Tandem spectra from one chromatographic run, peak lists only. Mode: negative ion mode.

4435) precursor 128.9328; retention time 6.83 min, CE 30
MZ;Rel. Int.
67.094;90.4
67.966;78.5
92.083;86.2
99.030;100.0

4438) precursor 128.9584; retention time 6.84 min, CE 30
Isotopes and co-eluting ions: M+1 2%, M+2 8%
MZ;Rel. Int.
51.130;86.1
55.841;98.1
75.200;100.0
86.411;91.6
115.530;89.3
121.651;97.2
124.578;87.6

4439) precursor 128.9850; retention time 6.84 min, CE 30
MZ;Rel. Int.
55.307;80.4
69.469;83.6
106.229;100.0

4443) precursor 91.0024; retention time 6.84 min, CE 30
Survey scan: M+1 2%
MZ;Rel. Int.
54.536;84.4
75.884;100.0
86.611;99.6

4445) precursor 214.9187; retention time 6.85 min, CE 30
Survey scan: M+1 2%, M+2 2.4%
MZ;Rel. Int.
80.882;3.5
128.958;100.0
130.956;84.3

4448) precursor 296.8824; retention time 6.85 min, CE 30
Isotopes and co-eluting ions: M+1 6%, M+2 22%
MZ;Rel. Int.
128.958;100.0

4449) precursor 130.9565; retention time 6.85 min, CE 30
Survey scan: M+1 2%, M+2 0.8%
MZ;Rel. Int.
52.065;77.1
57.535;84.0
69.448;86.7
73.146;91.3
83.329;100.0
121.246;86.7

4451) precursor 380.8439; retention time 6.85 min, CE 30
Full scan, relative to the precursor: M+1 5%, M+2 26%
MZ;Rel. Int.
128.959;100.0

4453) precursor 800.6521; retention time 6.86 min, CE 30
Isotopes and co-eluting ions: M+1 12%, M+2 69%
MZ;Rel. Int.
128.959;100.0
212.921;10.1
296.882;26.8
380.844;9.2

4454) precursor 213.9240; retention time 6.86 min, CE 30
MZ;Rel. Int.
128.959;25.0
129.962;42.0
130.086;100.0

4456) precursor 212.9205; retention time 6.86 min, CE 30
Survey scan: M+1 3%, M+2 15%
MZ;Rel. Int.
128.959;100.0

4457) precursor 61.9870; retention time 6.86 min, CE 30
MZ;Rel. Int.
61.987;100.0

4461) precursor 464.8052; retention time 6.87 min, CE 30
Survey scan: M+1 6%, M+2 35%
MZ;Rel. Int.
128.958;100.0
212.920;3.1

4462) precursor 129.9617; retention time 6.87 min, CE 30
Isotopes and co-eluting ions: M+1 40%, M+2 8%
MZ;Rel. Int.
52.443;88.1
52.889;86.3
53.791;90.7
80.333;96.0
102.714;80.9
102.931;91.4
120.488;98.7
123.480;100.0

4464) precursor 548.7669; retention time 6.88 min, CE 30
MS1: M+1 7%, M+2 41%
MZ;Rel. Int.
128.958;100.0
212.921;6.6
296.883;7.9

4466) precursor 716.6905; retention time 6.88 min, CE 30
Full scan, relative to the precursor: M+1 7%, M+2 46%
MZ;Rel. Int.
128.958;100.0
212.921;6.7
296.883;17.8
380.843;3.3

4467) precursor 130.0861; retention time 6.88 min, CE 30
MZ;Rel. Int.
70.760;2.0
130.086;100.0

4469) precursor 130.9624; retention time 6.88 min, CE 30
MZ;Rel. Int.
56.697;80.5
77.091;100.0
123.534;84.7
124.686;90.1

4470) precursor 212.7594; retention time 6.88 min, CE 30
MZ;Rel. Int.
128.958;100.0

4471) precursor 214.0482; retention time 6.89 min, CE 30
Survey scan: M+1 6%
MZ;Rel. Int.
128.959;4.1
129.962;7.9
130.086;100.0

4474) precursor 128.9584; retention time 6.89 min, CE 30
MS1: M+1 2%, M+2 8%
MZ;Rel. Int.
69.851;97.0
86.839;82.3
110.317;84.3
113.689;77.1
115.312;100.0
125.987;92.1
125.998;90.0

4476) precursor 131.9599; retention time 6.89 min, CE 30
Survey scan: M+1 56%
MZ;Rel. Int.
62.534;93.8
68.661;92.3
79.680;100.0
100.995;90.6

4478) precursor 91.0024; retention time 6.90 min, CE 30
MZ;Rel. Int.
53.565;61.0
53.693;66.6
76.287;100.0
76.995;69.3

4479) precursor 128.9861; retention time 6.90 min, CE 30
MZ;Rel. Int.
68.464;95.9
69.545;100.0
79.669;84.0
81.117;85.2
89.182;95.3
101.252;97.6

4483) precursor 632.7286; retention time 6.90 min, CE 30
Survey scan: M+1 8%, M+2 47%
MZ;Rel. Int.
128.958;100.0
212.921;5.8
296.882;11.7

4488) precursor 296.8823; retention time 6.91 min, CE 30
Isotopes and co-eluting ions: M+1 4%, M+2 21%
MZ;Rel. Int.
128.958;100.0
214.020;3.3

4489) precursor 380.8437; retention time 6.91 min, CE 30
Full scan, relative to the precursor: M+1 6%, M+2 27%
MZ;Rel. Int.
128.958;100.0

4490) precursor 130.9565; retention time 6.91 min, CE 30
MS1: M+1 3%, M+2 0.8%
MZ;Rel. Int.
59.229;88.2
71.447;100.0
80.049;97.3
91.126;87.1
105.737;99.5
115.561;85.6
115.749;88.9

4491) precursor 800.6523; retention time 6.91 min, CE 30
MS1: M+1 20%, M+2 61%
MZ;Rel. Int.
128.958;100.0
212.921;9.4
296.883;25.0
380.844;9.2

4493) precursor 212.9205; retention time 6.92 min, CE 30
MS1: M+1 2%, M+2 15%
MZ;Rel. Int.
128.959;100.0

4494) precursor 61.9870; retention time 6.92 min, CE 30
MZ;Rel. Int.
61.987;100.0

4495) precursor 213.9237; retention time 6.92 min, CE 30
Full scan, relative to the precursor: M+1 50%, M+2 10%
MZ;Rel. Int.
128.034;4.5
128.958;22.6
129.962;49.1
130.086;100.0
212.141;3.8

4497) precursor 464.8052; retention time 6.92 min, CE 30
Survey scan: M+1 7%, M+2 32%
MZ;Rel. Int.
128.958;100.0
212.921;4.1

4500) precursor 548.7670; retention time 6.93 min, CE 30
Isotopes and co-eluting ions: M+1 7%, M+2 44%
MZ;Rel. Int.
128.958;100.0
212.921;6.5
296.882;7.8

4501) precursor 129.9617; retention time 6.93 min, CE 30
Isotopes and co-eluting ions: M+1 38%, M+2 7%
MZ;Rel. Int.
54.906;82.3
63.308;100.0
67.138;83.1
67.287;82.8
94.499;94.9

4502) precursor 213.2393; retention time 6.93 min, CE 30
MZ;Rel. Int.
128.959;100.0

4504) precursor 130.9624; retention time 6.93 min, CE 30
MZ;Rel. Int.
59.058;100.0
64.523;99.2
75.620;98.0

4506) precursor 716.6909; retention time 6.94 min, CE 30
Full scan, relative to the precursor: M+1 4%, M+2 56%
MZ;Rel. Int.
128.958;100.0
212.921;10.1
296.882;30.1
380.844;6.3

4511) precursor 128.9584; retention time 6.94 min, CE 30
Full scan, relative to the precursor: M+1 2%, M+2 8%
MZ;Rel. Int.
51.424;75.9
53.575;83.1
55.389;88.6
62.386;100.0
93.703;95.1

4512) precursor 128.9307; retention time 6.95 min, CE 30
MZ;Rel. Int.
52.165;79.8
59.883;100.0
70.669;92.0
75.141;89.0
76.994;86.5
98.132;83.0

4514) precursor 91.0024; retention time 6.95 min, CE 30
MZ;Rel. Int.
52.020;91.5
54.580;100.0

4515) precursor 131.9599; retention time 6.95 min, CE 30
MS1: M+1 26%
MZ;Rel. Int.
104.307;100.0
115.109;95.0
130.441;84.9

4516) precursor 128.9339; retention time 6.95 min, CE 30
MZ;Rel. Int.
58.388;86.7
74.029;74.4
100.581;81.0
105.400;100.0

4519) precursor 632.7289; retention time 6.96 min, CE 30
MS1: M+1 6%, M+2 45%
MZ;Rel. Int.
128.958;100.0
212.920;8.4
296.882;16.9

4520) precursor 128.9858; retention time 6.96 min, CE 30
MZ;Rel. Int.
67.820;100.0
74.970;86.8
82.986;83.7
93.512;80.9
115.816;69.1

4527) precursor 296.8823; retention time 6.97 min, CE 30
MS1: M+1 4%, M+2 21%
MZ;Rel. Int.
128.958;100.0
218.355;2.4

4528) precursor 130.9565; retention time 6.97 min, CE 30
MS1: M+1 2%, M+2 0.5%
MZ;Rel. Int.
63.003;91.8
81.553;100.0
119.459;86.1
122.938;83.3

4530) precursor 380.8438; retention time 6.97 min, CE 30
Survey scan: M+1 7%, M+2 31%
MZ;Rel. Int.
128.958;100.0

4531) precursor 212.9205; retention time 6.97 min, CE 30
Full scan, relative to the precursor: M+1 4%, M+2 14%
MZ;Rel. Int.
128.959;100.0
198.254;2.0

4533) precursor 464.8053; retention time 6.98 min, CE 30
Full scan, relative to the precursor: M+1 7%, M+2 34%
MZ;Rel. Int.
128.958;100.0
212.921;2.8

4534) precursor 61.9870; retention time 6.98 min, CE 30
MZ;Rel. Int.
61.987;100.0

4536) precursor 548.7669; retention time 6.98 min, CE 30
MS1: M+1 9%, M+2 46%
MZ;Rel. Int.
128.958;100.0
212.921;6.3
296.882;9.1

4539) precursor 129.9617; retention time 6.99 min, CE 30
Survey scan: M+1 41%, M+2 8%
MZ;Rel. Int.
123.532;100.0

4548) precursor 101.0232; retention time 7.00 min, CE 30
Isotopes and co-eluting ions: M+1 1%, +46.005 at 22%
MZ;Rel. Int.
50.067;38.8
59.013;66.7
73.028;100.0
101.023;52.7

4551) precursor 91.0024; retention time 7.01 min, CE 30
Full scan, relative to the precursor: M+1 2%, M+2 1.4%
MZ;Rel. Int.
67.103;96.6
79.355;100.0

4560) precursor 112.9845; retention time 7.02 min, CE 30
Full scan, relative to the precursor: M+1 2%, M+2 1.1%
MZ;Rel. Int.
85.028;100.0
85.166;75.7
107.922;70.8

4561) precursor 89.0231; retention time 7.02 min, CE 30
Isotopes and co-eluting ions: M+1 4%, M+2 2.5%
MZ;Rel. Int.
53.634;13.7
55.539;14.9
56.215;15.0
71.013;16.3
74.661;17.8
89.023;100.0

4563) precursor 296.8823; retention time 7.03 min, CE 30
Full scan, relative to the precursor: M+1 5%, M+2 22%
MZ;Rel. Int.
128.959;100.0
214.028;4.6

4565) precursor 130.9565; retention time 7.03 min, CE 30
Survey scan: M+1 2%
MZ;Rel. Int.
57.972;96.8
58.278;82.1
66.182;84.2
68.616;82.5
79.265;100.0

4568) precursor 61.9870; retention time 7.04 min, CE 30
MZ;Rel. Int.
61.987;100.0

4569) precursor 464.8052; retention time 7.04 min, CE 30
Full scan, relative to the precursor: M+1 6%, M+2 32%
MZ;Rel. Int.
128.959;100.0
212.920;3.9
217.393;4.4

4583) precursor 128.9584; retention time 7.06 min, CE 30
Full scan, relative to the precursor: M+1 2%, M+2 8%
MZ;Rel. Int.
58.515;100.0
102.432;83.7

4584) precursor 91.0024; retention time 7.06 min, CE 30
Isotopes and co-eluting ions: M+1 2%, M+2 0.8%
MZ;Rel. Int.
53.034;73.3
55.959;70.4
56.076;70.1
59.928;100.0
68.058;83.0
75.106;94.8
80.113;87.9
83.014;87.3
83.024;93.3

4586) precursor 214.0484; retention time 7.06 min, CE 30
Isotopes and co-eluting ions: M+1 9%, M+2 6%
MZ;Rel. Int.
130.086;100.0

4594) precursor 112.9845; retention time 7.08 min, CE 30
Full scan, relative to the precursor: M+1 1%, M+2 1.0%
MZ;Rel. Int.
50.609;74.4
56.186;68.3
65.664;78.0
85.028;100.0

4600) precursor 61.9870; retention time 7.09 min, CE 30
MZ;Rel. Int.
61.987;100.0

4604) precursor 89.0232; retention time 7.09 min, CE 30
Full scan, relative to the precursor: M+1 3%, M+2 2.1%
MZ;Rel. Int.
58.461;9.9
59.013;49.1
62.590;10.4
65.218;9.5
67.877;10.5
71.013;18.9
89.023;100.0

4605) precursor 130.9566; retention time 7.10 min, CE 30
MZ;Rel. Int.
58.096;93.4
60.930;93.4
67.824;96.2
76.605;100.0

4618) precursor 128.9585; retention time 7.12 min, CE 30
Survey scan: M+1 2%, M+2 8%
MZ;Rel. Int.
70.953;100.0
77.991;99.5

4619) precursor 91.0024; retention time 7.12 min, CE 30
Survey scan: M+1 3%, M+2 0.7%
MZ;Rel. Int.
56.863;100.0
69.990;99.4

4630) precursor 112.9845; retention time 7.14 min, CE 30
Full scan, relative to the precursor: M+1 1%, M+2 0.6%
MZ;Rel. Int.
85.028;100.0
110.928;26.0

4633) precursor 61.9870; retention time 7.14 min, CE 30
MZ;Rel. Int.
61.987;100.0

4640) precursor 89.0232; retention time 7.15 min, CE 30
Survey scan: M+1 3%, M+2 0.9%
MZ;Rel. Int.
50.025;8.5
59.013;86.6
67.075;10.2
71.013;20.0
89.023;100.0

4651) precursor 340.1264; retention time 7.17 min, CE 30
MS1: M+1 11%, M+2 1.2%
MZ;Rel. Int.
133.014;3.7
178.073;100.0
340.126;66.8

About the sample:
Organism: Arabidopsis thaliana
Acquired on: Thermo Q Exactive HF hybrid Orbitrap
Method: HILIC amide, negative mode
Material: plant tissue
Project: Arabidopsis Nit1 knockout metabolomics
